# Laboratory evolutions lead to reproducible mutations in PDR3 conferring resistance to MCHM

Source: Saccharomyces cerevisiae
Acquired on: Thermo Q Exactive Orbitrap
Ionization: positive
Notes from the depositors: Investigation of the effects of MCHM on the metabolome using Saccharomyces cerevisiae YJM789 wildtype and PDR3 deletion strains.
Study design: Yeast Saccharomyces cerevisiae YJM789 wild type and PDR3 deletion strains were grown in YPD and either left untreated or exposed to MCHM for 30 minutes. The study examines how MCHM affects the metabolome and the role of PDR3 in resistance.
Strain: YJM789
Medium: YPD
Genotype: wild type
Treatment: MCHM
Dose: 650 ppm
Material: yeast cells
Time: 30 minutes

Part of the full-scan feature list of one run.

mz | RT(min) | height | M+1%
137.038 | 3.82 | 4.5e5 | -
200.992 | 3.82 | 3.9e5 | -
126.972 | 3.82 | 2.6e5 | -
83.072 | 3.82 | 2.4e5 | -
111.024 | 3.82 | 1.7e5 | -
166.955 | 3.82 | 1.3e5 | -
83.039 | 3.82 | 1.0e5 | -
104.108 | 3.82 | 9.2e4 | -
75.056 | 3.82 | 9.1e4 | -
141.114 | 3.82 | 9.1e4 | -
182.004 | 3.82 | 8.9e4 | -
110.037 | 3.82 | 7.7e4 | -
113.071 | 3.82 | 6.4e4 | -
162.046 | 3.83 | 3.4e5 | -
276.181 | 3.83 | 3.1e5 | -
210.933 | 3.83 | 3.0e5 | -
112.520 | 3.83 | 1.8e5 | -
304.892 | 3.83 | 1.5e5 | -
217.999 | 3.83 | 1.4e5 | -
211.004 | 3.83 | 1.4e5 | -
170.981 | 3.83 | 1.1e5 | -
316.952 | 3.83 | 7.6e4 | -
222.017 | 3.83 | 7.2e4 | -
281.136 | 3.85 | 1.5e5 | -
276.897 | 3.85 | 1.1e5 | -
168.123 | 3.85 | 1.1e5 | -
246.170 | 3.85 | 8.0e4 | -
112.019 | 3.86 | 2.0e6 | -
171.035 | 3.86 | 7.0e5 | -
102.038 | 3.86 | 3.2e5 | -
90.009 | 3.86 | 3.1e5 | -
115.558 | 3.86 | 1.1e5 | -
172.989 | 3.86 | 1.1e5 | -
91.007 | 3.86 | 9.9e4 | -
282.005 | 3.86 | 9.6e4 | -
261.037 | 3.86 | 8.9e4 | -
94.547 | 3.87 | 5.0e5 | -
251.960 | 3.87 | 1.9e5 | -
190.999 | 3.87 | 1.6e5 | -
204.025 | 3.87 | 1.4e5 | -
